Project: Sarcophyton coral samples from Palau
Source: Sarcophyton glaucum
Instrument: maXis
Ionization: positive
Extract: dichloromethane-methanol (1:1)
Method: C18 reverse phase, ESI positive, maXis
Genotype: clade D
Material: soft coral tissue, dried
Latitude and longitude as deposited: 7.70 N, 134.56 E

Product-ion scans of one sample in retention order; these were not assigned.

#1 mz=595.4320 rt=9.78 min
95.0594:3 159.0974:3 173.1144:2 187.1297:3 199.0905:2 241.1423:3 243.1240:3 313.2629:3 323.1873:5 325.2035:15 337.1674:30 338.1722:6 339.1837:53 340.1877:8 341.1996:14 342.2045:4 343.2190:7 497.3833:6 529.4190:10 551.4392:4 579.4393:9 580.4429:3 592.4265:3 592.4974:3 592.6644:7 593.4174:100 593.6727:5 595.4344:82

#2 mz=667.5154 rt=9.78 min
121.0767:3 129.9778:13 131.0597:3 147.9915:84 161.1104:4 166.0038:5 175.0922:3 177.1064:5 261.0962:3 349.2659:4 353.1985:3 355.1770:4 399.2070:3 410.2818:3 529.4229:5 540.4726:12 541.4789:4 542.4888:70 543.4912:28 544.4967:3 558.4855:7 559.4893:4 560.4996:81 561.5007:28 562.5151:3 664.4694:10 665.4891:20 667.5158:100

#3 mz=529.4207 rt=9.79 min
97.0381:1 109.0397:1 109.0775:1 121.0792:1 123.0948:1 133.0777:1 147.0938:1 149.1100:1 175.1283:1 181.0658:1 197.1215:1 201.1156:1 225.1499:1 247.0822:1 270.2080:1 271.1575:2 274.2457:1 429.3358:1 431.3438:1 432.3471:1 447.3380:1 448.3417:1 513.3883:6 514.3758:1 526.3943:2 526.4597:1 527.4023:32 529.4200:100

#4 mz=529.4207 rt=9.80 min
104.9736:1 107.0601:1 119.0596:1 121.0772:1 135.0570:1 137.0695:1 173.0799:1 173.1158:1 177.1033:1 247.0810:1 265.0917:1 270.2091:2 271.1510:1 275.1827:1 276.2550:1 406.3267:1 429.3266:3 431.3436:1 445.3609:1 447.3419:3 448.3437:1 486.3886:1 513.3896:5 514.3935:1 526.3901:2 526.4506:1 527.4033:25 529.4197:100

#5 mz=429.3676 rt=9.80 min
107.0612:2 121.0760:2 135.0559:2 137.0730:5 139.0500:3 149.0739:10 159.0959:4 163.0905:13 165.0707:100 166.0737:12 167.0505:4 173.0768:2 173.1133:5 175.0907:6 177.0714:13 177.1075:3 187.0912:5 189.1085:4 191.0870:10 201.1090:4 203.0873:2 203.1256:2 205.1051:13 206.1073:2 219.1216:12 233.1362:4 401.3368:2 429.3675:12

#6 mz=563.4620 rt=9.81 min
81.0417:2 107.0586:2 113.0677:1 133.0785:1 140.0844:3 144.0783:7 182.1709:2 282.2631:4 283.2668:2 299.2944:2 309.1756:2 310.2971:5 311.2476:3 325.2123:2 377.2870:2 403.3083:2 405.2916:2 431.3049:2 449.3111:2 489.3858:2 501.3908:10 502.3902:5 560.4578:3 560.5161:2 561.1285:2 561.3270:2 561.4428:14 563.4617:100

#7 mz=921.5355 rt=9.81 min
313.2636:2 565.2012:2 566.1996:2 575.1922:2 583.2061:6 584.2177:2 593.1923:5 594.2014:3 595.1917:2 599.2799:2 607.2491:2 625.2210:100 626.2246:43 627.2216:40 628.2230:13 629.2192:2 642.2238:9 643.2331:38 644.2336:18 645.2298:16 646.2346:5 903.5242:13 904.5280:7 905.5231:7 906.5298:3 919.5725:3 919.6443:2 921.5404:12

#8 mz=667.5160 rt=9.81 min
84.9978:5 101.0440:4 119.0608:4 121.0751:4 129.9796:14 135.0930:4 147.9911:77 149.1110:4 261.0940:4 349.2639:9 355.1812:6 388.1928:5 529.4243:5 540.4730:8 542.4893:61 543.4929:22 544.4913:7 558.4845:8 560.5011:74 561.5019:31 562.5043:6 597.4460:5 598.4760:6 611.4342:5 664.4811:6 664.5489:6 665.4935:17 667.5139:100

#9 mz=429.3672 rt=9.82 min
109.0753:2 135.0569:3 137.0736:6 139.0529:3 149.0744:11 151.0549:2 159.0966:2 163.0916:18 164.0951:4 165.0708:100 166.0744:10 167.0500:3 173.1140:2 175.0918:5 177.0717:19 178.0754:3 187.0926:4 189.1075:2 191.0881:20 201.1098:5 205.1057:14 206.1085:2 219.1216:6 233.1393:5 261.1711:2 289.2035:2 303.2231:2 429.3675:13

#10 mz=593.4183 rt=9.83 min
97.0735:1 109.0734:1 161.1139:1 163.0945:1 191.0892:1 238.2336:1 280.2477:1 297.1693:1 297.2780:1 313.2632:2 322.2622:1 323.1899:1 337.1677:21 338.1725:3 339.1808:5 339.2861:2 340.1875:1 340.2879:1 341.1996:5 355.1779:1 553.4251:1 575.4137:1 579.4338:1 590.4452:2 590.4841:1 591.4211:2 591.4627:3 593.4166:100

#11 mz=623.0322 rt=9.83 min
84.9995:5 125.9679:4 289.9317:5 329.9489:4 331.9440:10 339.1820:5 351.9483:7 353.9463:4 373.9554:4 393.9644:17 413.9693:12 415.9662:12 455.9845:14 457.9781:6 475.9897:18 477.9843:31 540.0034:82 541.0060:9 558.0164:31 559.0190:4 620.4565:6 621.4492:4 623.0318:100

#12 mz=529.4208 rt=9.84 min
93.0422:1 119.0589:1 121.0817:1 135.0937:1 137.0346:1 147.0944:3 171.1003:1 181.0640:1 187.1300:1 229.0999:1 233.0644:1 247.0770:2 251.1122:1 265.0927:2 270.2065:2 273.1729:1 275.1533:1 403.3164:1 429.3219:1 447.3444:1 467.3471:1 513.3826:6 514.3950:2 526.3953:5 526.4559:2 527.3112:1 527.4033:18 529.4205:100

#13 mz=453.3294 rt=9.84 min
187.0182:100 188.0220:15 189.0236:2 205.0311:4 451.2249:2 453.3290:14

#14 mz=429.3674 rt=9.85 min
135.0572:3 137.0730:6 139.0527:2 149.0744:13 151.0542:2 159.0947:2 163.0912:17 165.0706:100 166.0746:10 173.0776:2 173.1107:2 175.0923:5 177.0717:17 177.1088:3 178.0758:2 179.0867:2 187.0936:5 189.1109:2 191.0890:16 201.1100:4 204.0980:2 205.1053:16 215.1257:2 219.1217:8 233.1377:4 275.1877:2 289.2034:3 429.3672:12

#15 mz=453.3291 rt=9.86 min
123.0194:5 137.0307:4 179.0864:4 187.0174:100 188.0216:12 205.0294:8 221.0957:3 226.2029:9 229.0710:4 319.1944:3 339.1597:4 451.2244:5 453.3228:13

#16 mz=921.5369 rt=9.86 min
565.2002:4 566.1998:2 582.2012:2 583.2021:4 584.2131:2 585.2112:2 593.1907:5 594.1987:3 595.1930:2 625.2222:100 626.2250:42 627.2204:36 628.2205:11 642.2242:8 643.2323:40 644.2340:18 645.2339:15 646.2387:5 750.5287:2 778.5810:5 779.5810:2 903.5220:11 904.5225:8 905.5256:5 906.5264:2 918.6537:2 919.6005:2 921.5384:12

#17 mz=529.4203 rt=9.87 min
95.0589:1 113.0733:1 119.0604:1 137.0780:1 161.0741:2 167.0497:2 181.0668:2 187.1293:2 197.1152:2 201.1529:1 215.1247:1 236.1939:2 239.2202:2 270.2086:1 271.1522:1 271.2056:1 276.2570:3 402.3157:1 429.3245:1 443.3407:5 443.3820:1 444.3444:2 447.3303:1 448.3474:2 526.3940:2 526.4651:1 527.4057:35 529.4194:100

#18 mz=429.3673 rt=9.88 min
109.0749:3 135.0563:4 137.0719:4 139.0533:4 149.0744:12 159.0972:2 163.0910:15 165.0709:100 166.0749:9 173.0768:2 173.1131:2 175.0923:8 177.0709:17 177.1071:5 178.0736:3 179.0871:3 187.0936:3 189.1071:2 191.0885:17 201.1093:4 203.0877:2 205.1053:14 206.1078:3 219.1224:11 233.1370:6 247.1569:2 275.1883:2 429.3661:13

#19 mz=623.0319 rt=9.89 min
84.9995:5 289.9314:5 331.9467:6 351.9525:6 353.9477:4 393.9636:14 413.9711:11 415.9671:11 455.9829:14 457.9793:5 475.9893:14 477.9854:33 478.9846:5 540.0046:74 541.0100:7 558.0150:24 621.4453:6 623.0323:100

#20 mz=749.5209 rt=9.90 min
104.0809:1 184.0555:3 196.0778:1 239.2208:1 243.0697:1 309.2298:1 313.2628:2 314.2644:1 325.2045:3 326.2044:1 361.2653:1 428.3691:2 429.3714:1 475.3222:1 493.2745:7 494.2786:2 495.2785:1 497.3051:15 498.3077:5 499.3177:1 581.4553:2 666.5237:1 688.5139:1 689.5087:1 690.5218:1 746.5891:5 747.5880:4 749.5210:100

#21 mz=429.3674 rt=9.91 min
109.0758:3 135.0570:4 137.0730:6 139.0532:3 149.0749:10 159.0950:2 163.0908:14 165.0706:100 166.0745:12 173.0766:2 175.0927:6 177.0714:17 177.1084:2 178.0761:3 187.0933:4 189.1134:2 191.0879:20 201.1091:4 203.1270:2 204.0982:2 205.1045:13 206.1096:2 215.1270:3 219.1221:6 233.1382:6 247.1532:3 275.1892:3 429.3662:12

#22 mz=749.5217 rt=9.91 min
104.0810:1 132.0778:1 184.0549:5 196.0753:1 228.0713:1 239.2245:1 243.0712:1 313.2634:2 325.2024:3 361.2674:1 383.3573:1 428.3671:3 475.3206:1 490.3469:1 493.2766:6 494.2752:2 497.3037:16 498.3075:4 499.3110:1 581.4556:3 582.4598:1 625.5235:1 688.5139:2 689.5073:2 690.5039:1 746.5715:7 747.5843:5 749.5194:100

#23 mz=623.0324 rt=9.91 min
84.9992:4 269.9240:4 289.9321:4 331.9457:8 351.9526:6 353.9454:4 393.9642:15 413.9715:10 415.9651:11 455.9843:15 457.9782:4 475.9906:14 477.9843:31 540.0040:76 541.0070:10 558.0153:26 623.0319:100

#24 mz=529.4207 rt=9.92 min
90.9483:1 109.0764:1 123.0549:1 145.0782:1 146.0577:1 149.0724:1 175.0899:1 199.1268:1 211.0746:1 224.1373:1 263.1073:1 270.2122:2 271.1444:1 273.1712:1 289.1703:1 389.2931:2 390.2998:2 391.3138:2 392.3144:2 429.3279:1 443.3377:2 444.3566:1 447.3406:1 526.2868:1 526.3959:1 527.2307:1 527.4045:42 529.4209:100

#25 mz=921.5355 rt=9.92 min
565.2055:3 583.2109:4 584.2117:2 585.2104:3 593.1932:7 594.2020:2 595.1932:3 624.2132:2 625.2216:100 626.2251:42 627.2199:36 628.2242:9 629.2214:2 642.2222:7 643.2328:43 644.2318:14 645.2325:14 646.2349:7 749.5206:3 750.5226:3 751.5323:2 903.5288:12 904.5272:7 905.5294:4 906.5179:2 918.5839:2 919.6088:2 921.5380:9

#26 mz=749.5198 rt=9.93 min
91.0113:1 184.0539:2 239.2214:1 309.2321:1 313.2635:2 428.3677:1 475.3179:1 493.2736:7 494.2781:2 497.3061:15 498.3087:5 499.3115:1 746.5908:2 747.5510:2 749.5199:100

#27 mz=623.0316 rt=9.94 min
84.9991:4 269.9240:4 289.9294:5 290.9165:3 331.9439:9 351.9498:5 353.9458:4 393.9647:16 413.9709:10 415.9664:11 455.9819:13 457.9796:4 475.9906:17 477.9850:32 540.0031:74 541.0058:8 558.0140:21 559.0151:4 621.4443:4 623.0315:100

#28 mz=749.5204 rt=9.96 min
184.0535:1 239.2231:1 309.2329:1 313.2637:2 314.2696:1 428.3675:1 475.3215:1 493.2741:8 494.2783:2 497.3053:17 498.3092:5 499.3104:1 746.5620:1 747.5551:1 749.5203:100

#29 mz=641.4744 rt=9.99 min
135.0942:3 161.0753:2 175.0923:3 189.1087:3 262.2397:4 264.2555:31 265.2566:3 280.2516:11 299.1917:3 317.2013:15 318.2029:3 339.1839:8 355.1795:3 383.2112:5 385.2281:10 500.4780:8 502.4961:40 503.4996:6 518.4882:7 520.5063:41 521.5071:4 579.4354:3 581.4530:10 582.4520:5 627.5237:3 638.5366:4 639.4614:26 641.4745:100

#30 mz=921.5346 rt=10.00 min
565.1984:4 567.1954:2 583.2103:5 584.2156:2 593.1934:6 594.2111:2 595.1903:3 595.4315:2 607.2545:2 625.2214:100 626.2248:40 627.2204:36 628.2213:13 629.2217:2 642.2263:7 643.2321:42 644.2355:19 645.2323:16 646.2339:5 903.5214:11 904.5224:9 905.5280:7 906.5266:2 917.6266:2 918.5761:2 918.6354:2 919.5830:4 921.5317:13

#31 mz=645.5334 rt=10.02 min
95.0580:4 121.0765:4 126.0064:4 135.0939:4 256.2472:4 262.2380:7 264.2555:75 265.2584:17 280.2513:29 281.2548:6 282.2657:4 387.2424:4 423.1935:4 500.4821:8 501.4792:4 502.4959:100 503.4968:38 504.4997:5 518.4870:9 520.5062:95 521.5079:33 522.5172:4 535.3216:30 536.3260:8 582.4580:3 627.5242:4 642.4824:29 643.4839:19

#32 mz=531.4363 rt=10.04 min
93.0426:1 123.0527:1 275.1820:1 405.3222:1 407.3100:4 408.3108:1 428.3173:1 528.4114:2 529.4212:10 531.4359:100

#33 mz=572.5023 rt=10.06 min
81.0401:55 93.0405:29 95.0592:43 105.0437:45 119.0605:30 123.0943:28 131.0629:37 145.0787:38 149.1119:28 157.0817:38 159.0958:44 161.1104:63 175.1281:29 179.1592:30 185.1138:29 257.2166:85 258.2150:29 274.2433:63 275.2279:41 280.2511:100 286.2244:31 313.1662:35 511.3721:31 554.4966:44 569.4180:81 569.4477:70 570.4453:65 570.5041:57

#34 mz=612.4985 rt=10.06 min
85.0002:5 133.0787:3 135.0948:5 159.0982:4 161.1083:4 177.0710:3 189.0732:4 197.1177:3 297.1963:7 309.2101:5 315.1874:3 325.2054:3 338.1794:3 341.2015:6 343.2110:4 353.1987:5 355.2190:4 359.2130:4 375.2825:4 445.3218:4 569.4050:4 609.4600:13 609.6731:9 610.3447:4 610.4321:16 610.4822:8 610.5494:4 612.4992:100

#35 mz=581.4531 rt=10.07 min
93.0422:4 107.0598:14 119.0594:3 121.0770:6 133.0778:5 145.0794:7 147.0951:8 157.0807:4 159.0957:9 161.1124:4 171.0969:5 173.1124:5 183.0957:4 185.1140:4 199.1298:3 211.1331:6 225.1470:6 227.1656:3 267.1977:15 284.2238:4 285.2089:5 323.1904:5 325.2034:100 326.2065:22 327.2177:11 578.4459:11 579.4394:19 581.4526:92

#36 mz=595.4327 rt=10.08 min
157.0797:1 159.0960:1 173.1141:1 179.0849:1 185.1068:1 189.1091:1 235.1891:1 283.1573:1 317.2027:1 318.2050:1 325.2062:1 337.1642:3 338.1732:1 339.1820:4 341.2000:3 342.2091:1 343.2163:1 531.4374:3 551.3989:1 577.4239:1 579.4337:1 592.4365:1 592.5321:1 592.6731:3 593.4257:8 593.5440:1 593.6864:2 595.4325:100

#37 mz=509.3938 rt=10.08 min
84.9986:6 95.0579:10 96.0608:4 109.0749:11 111.0568:4 127.0856:4 135.0964:6 149.1099:4 167.1210:4 175.1308:8 181.0643:5 181.1019:5 197.0672:4 199.0889:4 205.0673:4 217.1805:4 235.1105:4 235.1923:6 237.0959:4 251.1846:5 256.2518:11 257.2474:6 283.2516:4 356.3798:6 489.4301:4 506.4121:4 507.3014:5 509.3919:100

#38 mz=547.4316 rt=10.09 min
81.0426:10 119.0603:12 137.0744:10 163.0504:8 182.0602:10 184.1518:9 219.0849:10 233.1370:12 288.2564:18 289.1680:12 291.1829:15 295.1748:18 377.2921:10 389.3022:15 403.3139:94 404.3176:30 405.3224:14 418.3300:9 445.3245:64 446.3260:19 490.4541:10 513.4178:19 514.4297:19 529.4163:10 530.4213:10 544.4420:18 545.4113:76 547.4327:100

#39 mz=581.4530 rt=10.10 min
79.0243:2 93.0427:3 95.0580:2 105.0429:2 107.0591:17 108.0631:2 119.0606:3 121.0761:3 133.0785:4 135.0933:3 145.0784:3 147.0948:5 151.0899:2 159.0961:7 171.0970:3 173.1125:4 197.1161:2 211.1320:4 267.1980:6 284.2277:3 285.2123:3 307.1931:2 325.2042:100 326.2075:24 327.2158:5 578.4459:15 579.4434:9 581.4528:64

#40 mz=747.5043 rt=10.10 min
104.0809:3 184.0541:17 205.0683:4 223.0814:4 233.0660:7 251.0780:19 252.0815:2 269.0883:26 270.0914:5 308.1398:4 325.2046:5 361.2656:8 392.2830:4 403.2022:3 428.3693:5 572.3882:3 575.3535:7 581.4543:11 582.4562:3 635.3775:3 684.5204:5 685.5194:3 687.4811:13 688.4891:8 689.4934:3 744.5416:38 745.5463:23 747.5043:100

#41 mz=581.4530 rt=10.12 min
79.0243:3 93.0413:4 105.0440:3 107.0595:18 119.0597:3 121.0758:4 133.0775:6 135.0927:3 145.0794:3 147.0951:4 157.0798:3 159.0954:9 171.0965:3 173.1122:6 191.1244:3 199.1324:3 211.1317:3 267.1982:4 285.2108:2 295.1759:6 296.1789:5 325.2039:100 326.2073:25 327.2136:3 577.4473:3 578.4468:89 579.4456:36 581.4529:60

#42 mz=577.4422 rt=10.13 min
107.0583:1 133.0788:1 147.0943:1 237.1308:2 253.1273:1 295.1761:7 296.1803:2 323.1884:1 325.2034:6 535.3984:2 536.3987:1 574.4501:1 575.3961:2 575.4598:2 577.4427:100

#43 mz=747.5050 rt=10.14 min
135.0926:3 184.0539:21 203.1627:3 205.0673:3 223.0791:4 233.0669:4 251.0770:41 252.0806:10 262.1332:3 269.0890:22 294.3043:3 307.2881:3 308.1394:8 361.2659:21 392.2868:9 428.3675:12 429.3672:3 572.3910:3 575.3522:6 635.3766:4 684.5234:7 685.5262:4 687.4844:11 688.4877:6 689.4954:3 744.5430:79 745.5432:51 747.5047:100

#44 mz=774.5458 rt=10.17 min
81.0405:4 120.9415:19 121.0767:5 135.0919:6 145.9756:13 147.0962:6 163.9874:62 184.0548:6 203.1609:6 276.2552:27 277.2592:9 307.2890:20 365.1872:5 445.2630:5 463.2215:22 591.5556:5 611.5377:9 612.5553:5 633.5200:28 634.5276:20 651.5345:6 652.5408:5 731.4997:87 732.5114:45 733.5013:14 771.5471:21 772.5751:20 774.5461:100

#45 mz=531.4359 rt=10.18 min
81.0422:1 377.2971:1 389.2959:1 403.3097:1 407.3056:1 417.3307:1 528.4053:3 529.4205:35 531.4359:100

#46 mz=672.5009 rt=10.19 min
123.0917:1 150.0667:2 218.1362:3 257.2134:1 331.2537:2 352.2524:22 353.2520:5 354.2612:2 415.2365:1 416.2533:100 417.2567:26 418.2553:6 419.2564:1 531.4381:2 562.5008:1 608.4964:3 609.4927:1 610.5057:1 611.4659:2 637.4449:1 638.4473:1 669.5548:5 670.3540:1 670.5105:3 670.5627:3 672.5015:17

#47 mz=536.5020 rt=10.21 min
93.0419:1 94.0373:2 95.0577:1 119.0612:1 121.0770:2 133.0778:1 135.0919:1 193.1772:1 245.2116:1 250.2390:8 251.2405:2 256.2500:4 262.2398:100 263.2428:21 264.2474:2 280.2509:18 281.2548:5 500.4762:1 518.4875:3 519.4923:1 533.4498:6 534.4554:4

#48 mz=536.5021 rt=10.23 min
93.0420:1 94.0374:3 119.0608:1 121.0758:1 133.0769:1 233.2110:1 245.2106:2 250.2386:8 251.2423:1 256.2495:4 257.2535:1 262.2401:100 263.2431:21 264.2474:2 280.2511:18 281.2557:4 518.4901:2 519.4921:1 533.4503:2 534.4551:1

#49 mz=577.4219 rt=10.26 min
321.1725:11 322.1758:3 323.1881:1 339.1835:3 575.4121:1 575.4561:1 577.4216:100

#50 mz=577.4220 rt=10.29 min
196.0764:1 321.1724:11 322.1765:3 323.1871:1 339.1837:4 340.1857:1 575.4219:1 575.4645:1 577.4216:100

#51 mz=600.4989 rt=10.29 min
95.0588:24 119.0608:29 121.0784:31 131.0621:20 133.0781:35 145.0796:49 147.0929:36 159.0953:23 161.0764:27 161.1101:36 173.1120:41 177.0712:38 183.0998:20 191.0888:29 197.1151:38 225.1139:25 225.1495:29 243.1236:21 253.1803:91 281.1772:77 299.1900:100 300.1918:32 341.1991:34 343.2172:43 531.4424:31 541.4194:21 597.4506:91 598.4705:42
